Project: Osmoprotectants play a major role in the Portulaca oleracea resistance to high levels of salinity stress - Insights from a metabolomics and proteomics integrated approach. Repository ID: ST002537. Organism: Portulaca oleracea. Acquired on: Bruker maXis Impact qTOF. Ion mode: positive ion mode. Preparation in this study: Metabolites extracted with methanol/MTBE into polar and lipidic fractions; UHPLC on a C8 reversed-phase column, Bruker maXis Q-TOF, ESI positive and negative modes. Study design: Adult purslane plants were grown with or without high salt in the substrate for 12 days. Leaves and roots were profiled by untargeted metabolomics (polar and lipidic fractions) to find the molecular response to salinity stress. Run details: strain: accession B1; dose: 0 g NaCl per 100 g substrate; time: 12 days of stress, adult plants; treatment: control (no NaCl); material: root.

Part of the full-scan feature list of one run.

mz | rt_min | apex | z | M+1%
290.9 | 17.11 | 3.3e3 | - | -
126.0 | 17.11 | 3.0e3 | - | -
104.0 | 17.11 | 2.9e3 | - | -
121.0 | 17.11 | 2.7e3 | - | -
93.0 | 17.11 | 2.6e3 | - | -
79.5 | 17.11 | 2.6e3 | - | -
307.9 | 17.11 | 2.6e3 | - | -
80.5 | 17.11 | 2.5e3 | - | -
99.5 | 17.11 | 2.7e5 | - | -
108.5 | 17.11 | 1.5e5 | - | -
89.0 | 17.11 | 9.1e4 | 1 | 13
109.5 | 17.11 | 5.2e4 | 1 | 14
79.0 | 17.11 | 4.6e4 | - | -
106.0 | 17.11 | 3.3e4 | - | -
90.5 | 17.11 | 1.9e4 | - | -
139.0 | 17.11 | 1.9e4 | - | -
80.0 | 17.11 | 1.6e4 | - | -
88.5 | 17.11 | 1.3e4 | - | -
107.0 | 17.11 | 1.3e4 | 1 | 15
84.0 | 17.11 | 1.1e4 | - | -
99.0 | 17.11 | 1.0e4 | - | -
97.5 | 17.11 | 9.5e3 | - | -
127.0 | 17.11 | 9.0e3 | - | -
149.0 | 17.11 | 7.5e3 | - | -
89.5 | 17.11 | 7.4e3 | - | -
110.0 | 17.11 | 5.6e3 | - | -
120.0 | 17.11 | 5.6e3 | - | -
85.0 | 17.11 | 5.0e3 | - | -
85.0 | 17.11 | 4.3e3 | - | -
85.0 | 17.11 | 3.9e3 | - | -
112.5 | 17.11 | 3.9e3 | - | -
157.0 | 17.11 | 3.7e3 | - | -
106.5 | 17.11 | 3.4e3 | - | -
81.0 | 17.11 | 3.1e3 | - | -
76.0 | 17.11 | 2.9e3 | - | -
77.5 | 17.11 | 2.9e3 | - | -
87.0 | 17.11 | 2.8e3 | - | -
289.9 | 17.11 | 2.7e3 | - | -
86.5 | 17.12 | 1.4e4 | - | -
155.0 | 17.12 | 1.0e4 | - | -
87.5 | 17.12 | 1.0e4 | - | -
96.0 | 17.12 | 9.2e3 | - | -
105.0 | 17.12 | 7.8e3 | - | -
140.0 | 17.12 | 7.6e3 | - | -
143.0 | 17.12 | 6.3e3 | - | -
108.0 | 17.12 | 3.2e3 | - | -
78.5 | 17.12 | 3.2e3 | - | -
115.0 | 17.12 | 3.1e3 | - | -
116.5 | 17.12 | 2.8e3 | - | -
201.0 | 17.13 | 1.1e4 | - | -
183.0 | 17.13 | 9.5e3 | 1 | 19
154.0 | 17.13 | 3.9e3 | - | -
218.0 | 17.13 | 3.0e3 | - | -
179.0 | 17.13 | 2.9e3 | - | -
173.0 | 17.13 | 5.6e3 | - | -
126.0 | 17.13 | 3.9e3 | - | -
202.0 | 17.14 | 3.9e3 | - | -
141.0 | 17.15 | 1.1e4 | - | -
90.0 | 17.15 | 2.5e3 | - | -
114.0 | 17.16 | 2.3e4 | - | -
183.0 | 17.16 | 4.9e3 | - | -
318.9 | 17.16 | 2.6e3 | - | -
123.0 | 17.16 | 2.6e3 | - | -
87.0 | 17.16 | 1.4e5 | - | -
87.5 | 17.16 | 8.5e3 | - | -
83.0 | 17.17 | 3.9e3 | - | -
160.0 | 17.17 | 2.2e4 | 1 | 9
107.5 | 17.17 | 4.0e3 | - | -
131.0 | 17.17 | 2.5e3 | - | -
95.5 | 17.18 | 6.3e3 | - | -
96.0 | 17.19 | 5.4e4 | - | -
178.0 | 17.20 | 4.1e3 | - | -
220.0 | 17.20 | 5.7e3 | - | -
236.0 | 17.20 | 4.9e3 | - | -
95.0 | 17.21 | 5.3e3 | - | -
172.0 | 17.21 | 2.6e3 | - | -
160.0 | 17.22 | 2.4e4 | - | -
90.9 | 17.22 | 4.7e3 | - | -
86.0 | 17.22 | 8.5e3 | - | -
177.0 | 17.22 | 2.5e3 | - | -
98.5 | 17.23 | 4.8e4 | - | -
264.9 | 17.23 | 4.0e3 | - | -
78.0 | 17.23 | 1.9e4 | - | -
177.0 | 17.23 | 9.2e3 | - | -
131.0 | 17.23 | 3.9e3 | - | -
104.5 | 17.23 | 3.0e3 | - | -
132.0 | 17.24 | 1.3e4 | - | -
142.0 | 17.25 | 4.3e4 | - | -
159.0 | 17.25 | 1.3e4 | - | -
87.5 | 17.25 | 8.5e3 | - | -
107.0 | 17.25 | 8.3e3 | - | -
295.9 | 17.25 | 3.1e3 | - | -
305.9 | 17.25 | 4.4e3 | - | -
246.9 | 17.25 | 4.0e3 | - | -
160.0 | 17.26 | 2.3e4 | 1 | 9
276.9 | 17.26 | 3.4e3 | - | -
287.9 | 17.26 | 3.6e3 | - | -
94.0 | 17.26 | 2.6e3 | - | -
129.0 | 17.27 | 4.2e3 | - | -
338.0 | 17.27 | 2.5e3 | - | -
218.0 | 17.27 | 1.1e4 | - | -
204.0 | 17.27 | 3.3e3 | - | -
118.1 | 17.28 | 7.5e3 | - | -
151.9 | 17.30 | 2.8e3 | - | -
175.0 | 17.30 | 2.5e3 | - | -
149.0 | 17.30 | 2.5e3 | - | -
131.9 | 17.30 | 1.1e4 | - | -
149.9 | 17.31 | 5.6e3 | - | -
173.0 | 17.31 | 5.2e3 | - | -
133.9 | 17.31 | 5.0e3 | - | -
204.0 | 17.33 | 2.9e3 | - | -
186.0 | 17.33 | 1.9e4 | - | -
146.0 | 17.33 | 3.4e3 | - | -
196.0 | 17.34 | 2.8e3 | - | -
218.0 | 17.35 | 1.1e4 | - | -
259.9 | 17.35 | 3.7e3 | - | -
172.0 | 17.35 | 3.4e3 | - | -
107.0 | 17.36 | 7.9e3 | - | -
118.1 | 17.36 | 6.5e3 | - | -
135.9 | 17.36 | 4.2e3 | - | -
241.9 | 17.37 | 3.6e3 | - | -
131.0 | 17.37 | 4.7e3 | - | -
204.0 | 17.38 | 3.3e3 | - | -
201.0 | 17.38 | 8.8e3 | - | -
220.0 | 17.39 | 7.8e3 | - | -
172.0 | 17.39 | 2.7e3 | - | -
174.0 | 17.40 | 2.6e3 | - | -
219.0 | 17.42 | 5.0e3 | - | -
121.1 | 17.42 | 3.8e3 | - | -
203.0 | 17.42 | 1.6e4 | 1 | 21
218.0 | 17.43 | 1.2e4 | - | -
159.0 | 17.44 | 1.3e4 | - | -
236.0 | 17.44 | 8.1e3 | - | -
172.0 | 17.45 | 2.9e3 | - | -
176.0 | 17.46 | 2.5e3 | - | -
172.0 | 17.48 | 3.1e3 | - | -
131.0 | 17.51 | 3.9e3 | - | -
201.0 | 17.51 | 7.6e3 | - | -
183.0 | 17.51 | 2.6e3 | - | -
204.0 | 17.52 | 3.1e3 | - | -
96.5 | 17.52 | 2.6e3 | - | -
201.0 | 17.53 | 7.4e3 | - | -
107.0 | 17.54 | 6.9e3 | - | -
238.0 | 17.54 | 5.0e3 | - | -
205.0 | 17.55 | 6.2e3 | - | -
218.0 | 17.56 | 9.1e3 | - | -
201.0 | 17.60 | 7.3e3 | - | -
102.1 | 17.61 | 2.9e3 | - | -
132.0 | 17.63 | 7.5e3 | - | -
204.0 | 17.63 | 2.7e3 | - | -
84.1 | 17.67 | 7.7e3 | - | -
201.0 | 17.67 | 5.1e3 | - | -
98.0 | 17.68 | 2.7e3 | - | -
132.0 | 17.71 | 5.4e3 | - | -
98.0 | 17.79 | 2.5e3 | - | -
201.0 | 18.05 | 3.2e3 | - | -
